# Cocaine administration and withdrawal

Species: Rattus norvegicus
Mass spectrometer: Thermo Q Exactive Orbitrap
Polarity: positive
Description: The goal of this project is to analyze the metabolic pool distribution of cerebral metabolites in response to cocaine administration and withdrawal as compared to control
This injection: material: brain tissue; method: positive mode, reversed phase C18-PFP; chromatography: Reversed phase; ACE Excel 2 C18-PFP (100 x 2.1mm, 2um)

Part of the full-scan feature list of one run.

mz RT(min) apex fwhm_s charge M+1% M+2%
667.2 2.92 1.1e5 3 - - -
799.1 2.92 9.2e4 2 - - -
834.1 2.92 4.7e4 6 - - -
663.0 2.92 4.5e4 3 - - -
555.7 2.92 4.4e4 2 - - -
977.4 2.92 4.1e4 4 - - -
693.4 2.92 3.9e4 6 - - -
534.7 2.92 3.2e4 2 - - -
820.3 2.93 1.3e5 4 1 74 -
824.1 2.93 1.2e5 2 1 46 -
624.9 2.93 1.1e5 1 1 27 -
831.6 2.93 8.9e4 5 1 40 -
694.4 2.93 7.8e4 2 - - -
617.2 2.93 7.6e4 4 - - -
686.9 2.93 6.4e4 3 - - -
660.2 2.93 5.8e4 3 - - -
893.4 2.93 5.7e4 4 - - -
828.2 2.93 5.4e4 6 - - -
833.8 2.93 4.9e4 3 - - -
978.7 2.93 3.8e4 1 - - -
983.8 2.93 3.8e4 4 - - -
232.1 2.93 3.7e4 2 - - -
830.8 2.93 3.2e4 6 - - -
662.3 2.93 3.1e4 4 - - -
657.4 2.93 7.7e4 6 - - -
894.8 2.93 6.7e4 2 1 57 -
875.3 2.93 6.4e4 2 - - -
659.0 2.93 6.2e4 3 - - -
665.5 2.93 5.2e4 3 - - -
681.7 2.93 4.7e4 5 - - -
984.9 2.93 4.3e4 4 - - -
547.8 2.93 4.3e4 2 - - -
803.8 2.93 4.1e4 3 - - -
721.8 2.93 3.7e4 2 - - -
493.9 2.93 3.4e4 2 - - -
569.1 2.93 3.1e4 4 - - -
866.0 2.94 6.1e4 2 - - -
945.3 2.94 5.5e4 2 - - -
749.0 2.94 4.6e4 4 - - -
986.5 2.94 4.2e4 4 - - -
301.3 2.94 3.5e4 3 - - -
844.6 2.94 3.4e4 2 - - -
490.7 2.95 1.1e5 2 - - -
891.8 2.95 9.8e4 3 - - -
566.9 2.95 9.2e4 2 - - -
727.1 2.95 8.5e4 4 - - -
902.6 2.95 7.6e4 4 - - -
300.2 2.95 6.7e4 2 - - -
689.4 2.95 5.0e4 8 - - -
736.9 2.95 4.5e4 6 - - -
883.7 2.95 4.3e4 4 - - -
916.3 2.95 4.1e4 2 - - -
998.2 2.95 4.0e4 2 1 92 -
739.2 2.95 4.0e4 4 - - -
996.9 2.95 3.7e4 6 1 61 -
937.2 2.95 3.3e4 2 - - -
755.8 2.95 1.3e5 2 - - -
486.6 2.95 1.3e5 2 - - -
441.8 2.95 1.2e5 2 1 31 -
862.7 2.95 1.1e5 2 - - -
907.8 2.95 1.0e5 2 - - -
935.8 2.95 9.0e4 5 - - -
918.7 2.95 8.3e4 4 1 67 -
972.1 2.95 7.7e4 3 - - -
951.2 2.95 7.1e4 2 1 68 -
689.9 2.95 6.4e4 4 1 69 -
939.0 2.95 6.4e4 3 1 53 -
866.7 2.95 6.2e4 3 - - -
825.4 2.95 5.7e4 3 - - -
812.6 2.95 5.6e4 2 - - -
954.2 2.95 5.5e4 2 - - -
963.4 2.95 4.7e4 3 - - -
906.7 2.95 4.7e4 6 - - -
873.5 2.95 4.7e4 3 - - -
897.9 2.95 4.6e4 3 - - -
857.5 2.95 4.4e4 7 1 85 -
275.5 2.95 4.0e4 4 - - -
952.9 2.95 4.0e4 2 - - -
709.8 2.95 3.9e4 2 - - -
943.6 2.95 3.8e4 5 - - -
716.5 2.95 3.7e4 3 - - -
838.7 2.95 3.7e4 10 - - -
850.1 2.95 3.2e4 4 - - -
989.5 2.95 3.0e4 3 - - -
843.0 2.96 1.3e5 2 - - -
752.3 2.96 1.2e5 2 1 66 -
749.9 2.96 1.2e5 2 - - -
438.8 2.96 1.1e5 2 - - -
978.3 2.96 9.9e4 3 - - -
748.2 2.96 9.9e4 4 1 68 -
705.3 2.96 9.4e4 3 - - -
735.2 2.96 8.4e4 6 - - -
587.3 2.96 7.7e4 2 - - -
713.4 2.96 7.5e4 4 - - -
908.4 2.96 6.9e4 4 - - -
864.3 2.96 6.7e4 3 - - -
791.5 2.96 6.4e4 6 - - -
902.1 2.96 6.2e4 4 - - -
695.2 2.96 6.1e4 3 - - -
880.2 2.96 5.8e4 2 1 56 -
941.0 2.96 5.6e4 3 - - -
886.6 2.96 5.2e4 3 1 60 -
783.5 2.96 4.9e4 3 - - -
687.5 2.96 4.9e4 7 - - -
899.0 2.96 4.8e4 3 - - -
923.8 2.96 4.8e4 3 - - -
437.3 2.96 4.7e4 2 - - -
845.3 2.96 4.6e4 3 - - -
832.9 2.96 4.5e4 8 - - -
236.1 2.96 4.3e4 2 - - -
772.6 2.96 4.1e4 4 - - -
864.9 2.96 3.9e4 5 - - -
929.1 2.96 3.6e4 3 - - -
603.2 2.96 3.1e4 4 - - -
883.1 2.97 1.1e5 2 1 26 -
705.6 2.97 9.7e4 3 1 72 -
647.8 2.97 8.9e4 2 - - -
588.2 2.97 6.8e4 5 - - -
663.5 2.97 6.1e4 6 1 64 -
714.5 2.97 5.9e4 3 - - -
307.3 2.97 4.6e4 2 - - -
892.9 2.97 4.4e4 3 1 84 -
745.9 2.97 4.0e4 2 - - -
738.2 2.97 3.5e4 3 - - -
782.6 2.97 3.4e4 5 - - -
453.5 2.97 3.3e4 2 - - -
862.0 2.97 3.3e4 5 - - -
612.3 2.97 1.4e5 3 - - -
748.0 2.97 1.3e5 3 - - -
846.1 2.97 8.7e4 2 - - -
704.2 2.97 8.4e4 3 - - -
761.9 2.97 7.7e4 3 - - -
933.8 2.97 6.7e4 3 - - -
142.2 2.97 6.5e4 2 - - -
233.1 2.97 5.9e4 2 - - -
639.9 2.97 5.7e4 3 - - -
810.6 2.97 5.7e4 4 - - -
759.8 2.97 4.3e4 4 1 77 -
415.3 2.97 4.2e4 2 - - -
700.9 2.97 4.2e4 5 - - -
976.4 2.97 4.0e4 4 - - -
852.6 2.97 3.4e4 6 - - -
250.1 2.97 3.2e4 2 - - -
613.9 2.98 7.8e4 4 1 57 -
724.8 2.98 7.8e4 4 - - -
605.5 2.98 6.6e4 5 - - -
686.7 2.98 6.5e4 4 - - -
683.7 2.98 6.0e4 2 - - -
602.8 2.98 4.4e4 4 - - -
645.8 2.98 4.2e4 2 - - -
667.2 2.98 3.9e4 3 - - -
731.8 2.98 3.3e4 3 - - -
873.0 2.98 3.3e4 2 - - -
444.7 2.98 3.2e4 3 - - -
759.1 2.98 3.1e4 2 - - -
513.2 2.98 3.1e4 3 - - -
817.2 2.99 1.3e5 2 - - -
816.4 2.99 1.1e5 2 - - -
831.9 2.99 9.2e4 4 - - -
341.4 2.99 7.1e4 2 1 36 -
210.1 2.99 4.6e4 14 - - -
480.6 2.99 4.6e4 6 1 37 -
928.0 2.99 4.3e4 6 - - -
575.9 2.99 3.8e4 3 - - -
712.8 2.99 3.8e4 9 - - -
641.2 2.99 3.7e4 2 - - -
631.2 2.99 3.6e4 6 - - -
491.3 2.99 3.1e4 3 - - -
813.9 2.99 9.7e4 3 - - -
868.5 2.99 3.9e4 3 - - -
634.5 2.99 3.9e4 4 - - -
179.4 2.99 3.1e4 4 - - -
638.0 3.00 1.4e5 4 - - -
591.6 3.00 1.1e5 3 - - -
722.3 3.00 1.1e5 2 - - -
579.9 3.00 9.8e4 2 1 21 -
651.6 3.00 6.4e4 4 - - -
858.6 3.00 3.5e4 3 - - -
697.7 3.00 3.1e4 7 - - -
723.4 3.01 1.4e5 2 - - -
632.7 3.01 1.0e5 3 - - -
682.2 3.01 8.0e4 1 - - -
800.9 3.01 7.2e4 7 - - -
669.4 3.01 6.7e4 6 - - -
684.9 3.01 4.8e4 4 1 64 -
655.6 3.01 4.1e4 2 - - -
854.0 3.01 4.0e4 3 - - -
880.4 3.01 3.6e4 4 - - -
662.8 3.01 3.6e4 2 - - -
262.1 3.01 3.5e4 2 - - -
888.0 3.01 3.4e4 3 - - -
254.1 3.01 8.8e4 2 - - -
696.1 3.01 7.6e4 4 - - -
688.8 3.01 6.1e4 4 - - -
818.2 3.01 5.4e4 2 - - -
927.3 3.01 4.9e4 3 - - -
872.0 3.01 4.4e4 6 - - -
828.7 3.01 4.4e4 4 - - -
717.1 3.01 4.3e4 2 - - -
917.5 3.01 4.3e4 4 - - -
